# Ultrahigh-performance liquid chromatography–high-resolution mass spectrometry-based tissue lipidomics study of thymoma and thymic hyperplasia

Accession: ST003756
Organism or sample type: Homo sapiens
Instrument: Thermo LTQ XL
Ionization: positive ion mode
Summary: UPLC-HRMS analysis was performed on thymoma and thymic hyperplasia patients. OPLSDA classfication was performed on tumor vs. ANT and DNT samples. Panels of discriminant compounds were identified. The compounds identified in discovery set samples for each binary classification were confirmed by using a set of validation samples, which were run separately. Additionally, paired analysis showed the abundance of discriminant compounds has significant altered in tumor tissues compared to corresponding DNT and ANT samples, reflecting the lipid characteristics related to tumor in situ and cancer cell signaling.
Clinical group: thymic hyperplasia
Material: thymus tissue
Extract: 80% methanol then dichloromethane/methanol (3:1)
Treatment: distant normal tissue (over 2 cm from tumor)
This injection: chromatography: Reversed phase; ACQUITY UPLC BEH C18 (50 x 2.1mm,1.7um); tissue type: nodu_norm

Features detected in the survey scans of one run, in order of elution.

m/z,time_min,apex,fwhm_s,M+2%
761.222,8.96,5.2e3,10,-
772.075,8.96,4.8e3,15,-
769.552,8.97,2.2e4,15,-
190.399,8.97,9.5e3,19,-
760.317,8.97,8.3e3,12,-
944.536,8.97,8.1e3,15,-
760.867,8.97,7.3e3,17,-
761.190,8.97,6.5e3,9,-
760.300,8.97,6.4e3,16,-
198.688,8.97,6.4e3,13,-
760.279,8.97,6.0e3,12,-
1163.853,8.97,4.3e3,6,-
198.700,8.97,4.1e3,27,-
766.713,8.97,3.8e3,12,-
190.148,8.99,2.2e4,19,-
876.549,8.99,1.9e4,19,-
196.814,8.99,1.9e4,6,-
760.888,8.99,1.2e4,9,-
760.286,8.99,9.1e3,9,-
760.329,8.99,9.0e3,11,-
761.439,8.99,7.7e3,16,-
810.702,8.99,7.0e3,15,-
810.685,8.99,6.8e3,15,-
761.019,8.99,5.7e3,7,-
760.267,8.99,4.8e3,8,-
374.361,8.99,4.7e3,87,-
761.273,8.99,4.6e3,13,-
198.681,8.99,4.0e3,15,-
762.734,8.99,3.9e3,8,-
782.564,9.00,4.3e4,17,10
810.527,9.00,1.3e4,12,-
810.499,9.00,5.9e3,16,-
760.974,9.00,5.6e3,7,-
760.908,9.00,5.3e3,13,-
315.311,9.00,4.2e3,19,-
760.250,9.00,3.9e3,12,-
760.656,9.02,3.4e4,15,-
734.607,9.02,3.3e4,7,-
810.642,9.02,3.3e4,10,-
810.565,9.02,3.3e4,8,16
763.609,9.02,1.8e4,11,-
760.471,9.02,1.8e4,13,-
760.751,9.02,1.7e4,10,-
731.578,9.02,1.1e4,7,-
198.693,9.02,1.1e4,24,-
761.456,9.02,9.7e3,7,-
848.555,9.02,8.3e3,19,-
190.274,9.02,7.6e3,14,-
760.916,9.02,7.4e3,11,-
761.429,9.02,6.9e3,10,-
833.583,9.02,6.3e3,9,-
763.026,9.02,6.0e3,14,-
546.520,9.02,4.6e3,13,-
761.029,9.02,4.5e3,17,-
810.551,9.03,1.5e4,16,-
760.446,9.03,1.5e4,16,-
196.811,9.03,1.5e4,6,-
877.553,9.03,9.7e3,18,-
760.342,9.03,9.5e3,15,-
760.839,9.03,9.0e3,11,-
760.849,9.03,8.5e3,10,-
759.572,9.03,8.2e3,23,-
761.717,9.03,7.6e3,15,-
926.566,9.03,7.3e3,18,-
810.729,9.03,6.8e3,8,-
811.662,9.03,6.1e3,12,-
760.951,9.03,5.4e3,10,-
811.681,9.03,5.1e3,10,-
761.772,9.03,4.0e3,11,-
564.533,9.05,3.7e4,17,-
760.695,9.05,1.8e4,17,-
760.230,9.05,7.2e3,6,-
761.385,9.05,6.0e3,11,-
760.986,9.05,6.0e3,9,-
196.251,9.05,5.2e3,10,-
797.082,9.05,5.1e3,6,-
761.309,9.05,4.8e3,10,-
760.304,9.05,4.4e3,12,-
811.688,9.05,4.1e3,13,-
776.540,9.05,3.9e3,28,-
794.567,9.07,1.6e4,15,-
761.488,9.07,1.1e4,11,-
706.572,9.07,6.9e3,10,-
771.572,9.07,5.1e3,19,-
241.411,9.07,4.7e3,16,-
202.903,9.07,4.5e3,10,-
820.617,9.07,3.6e3,10,-
617.511,9.07,3.6e3,10,-
196.816,9.08,1.8e4,10,-
811.578,9.08,1.7e4,12,-
784.637,9.08,1.4e4,20,-
198.696,9.08,1.3e4,7,-
832.578,9.08,1.0e4,15,-
202.652,9.08,8.4e3,15,-
761.393,9.08,5.9e3,13,-
811.656,9.08,4.9e3,10,-
196.896,9.08,3.8e3,19,-
821.073,9.08,3.6e3,9,-
273.493,9.10,1.3e4,17,-
760.397,9.10,9.3e3,20,-
609.590,9.10,8.3e3,18,-
810.440,9.10,4.9e3,9,-
1010.528,9.10,4.8e3,19,-
565.536,9.11,1.7e4,16,-
810.507,9.11,7.3e3,11,-
796.583,9.11,3.7e3,7,-
639.493,9.13,7.0e3,16,-
228.149,9.13,4.7e3,42,-
112.075,9.13,3.8e3,14,-
783.634,9.14,3.7e4,15,-
760.501,9.14,1.1e4,8,-
796.618,9.16,1.9e4,16,-
785.641,9.16,4.4e3,13,-
734.543,9.19,6.6e3,9,-
634.523,9.19,5.5e3,15,-
240.180,9.19,4.9e3,27,-
760.347,9.19,4.1e3,7,-
760.812,9.19,3.9e3,4,-
131.117,9.19,3.7e3,9,-
702.541,9.21,1.2e4,14,-
710.516,9.21,3.9e3,24,-
123.091,9.21,3.8e3,11,-
115.122,9.23,4.8e4,10,-
728.558,9.23,5.8e3,9,-
932.617,9.23,4.4e3,16,-
782.604,9.23,4.2e3,14,-
751.545,9.23,3.8e3,10,-
636.555,9.24,2.0e4,10,13
196.819,9.24,1.1e4,13,-
746.568,9.24,5.4e3,23,-
378.999,9.24,3.7e3,17,-
429.404,9.28,5.9e4,16,-
709.513,9.28,1.4e4,15,-
118.086,9.29,7.0e4,6,-
111.091,9.29,4.6e4,24,-
812.630,9.29,7.2e3,8,-
198.696,9.29,4.6e3,7,-
770.567,9.29,4.3e3,11,-
275.277,9.29,4.2e3,16,-
175.163,9.29,4.2e3,21,-
906.602,9.29,4.1e3,18,-
531.349,9.29,3.6e3,20,-
117.138,9.31,1.9e4,20,-
100.111,9.31,1.3e4,17,-
324.216,9.31,1.1e4,14,-
104.106,9.31,9.6e3,17,-
150.112,9.31,4.3e3,24,-
566.549,9.33,3.6e4,12,-
134.986,9.33,5.9e3,8,-
145.169,9.35,4.6e4,17,-
436.341,9.35,4.3e4,13,-
572.485,9.35,4.5e3,21,-
103.122,9.35,4.2e3,23,-
708.510,9.36,3.2e4,20,-
568.564,9.36,4.4e3,16,-
318.299,9.38,4.5e3,36,-
583.594,9.38,4.4e3,8,-
113.070,9.38,4.0e3,27,-
572.488,9.38,3.7e3,14,-
143.154,9.40,7.3e3,17,-
100.075,9.41,4.8e3,27,-
811.655,9.41,4.4e3,7,-
965.642,9.43,5.4e3,9,-
786.530,9.45,4.5e4,16,-
786.679,9.45,3.7e4,15,-
786.513,9.45,2.2e4,17,24
787.512,9.45,1.1e4,16,-
965.632,9.45,7.5e3,14,-
693.524,9.45,6.6e3,14,-
429.174,9.45,6.1e3,9,-
787.849,9.45,5.9e3,5,-
786.180,9.45,5.8e3,11,-
787.032,9.45,4.9e3,12,-
798.591,9.45,4.6e3,14,-
787.635,9.46,4.8e4,17,-
787.560,9.46,4.5e4,11,-
786.704,9.46,2.3e4,17,-
196.815,9.46,1.4e4,17,-
198.699,9.46,7.9e3,7,-
537.533,9.46,7.3e3,13,-
788.730,9.46,5.9e3,12,-
786.196,9.46,5.4e3,13,-
788.850,9.46,5.0e3,12,-
789.425,9.46,4.5e3,9,-
993.632,9.46,4.2e3,17,-
788.136,9.46,4.1e3,10,-
786.212,9.46,3.9e3,9,-
786.496,9.48,2.8e4,16,-
786.522,9.48,2.6e4,18,21
786.236,9.48,8.9e3,16,-
786.300,9.48,8.0e3,13,-
786.255,9.48,7.9e3,12,-
786.317,9.48,7.6e3,16,-
822.080,9.48,7.0e3,14,-
787.989,9.48,6.3e3,7,-
787.893,9.48,6.2e3,8,-
824.552,9.48,6.0e3,16,-
1036.544,9.48,6.0e3,19,-
787.969,9.48,5.9e3,17,-
786.188,9.48,5.7e3,13,-
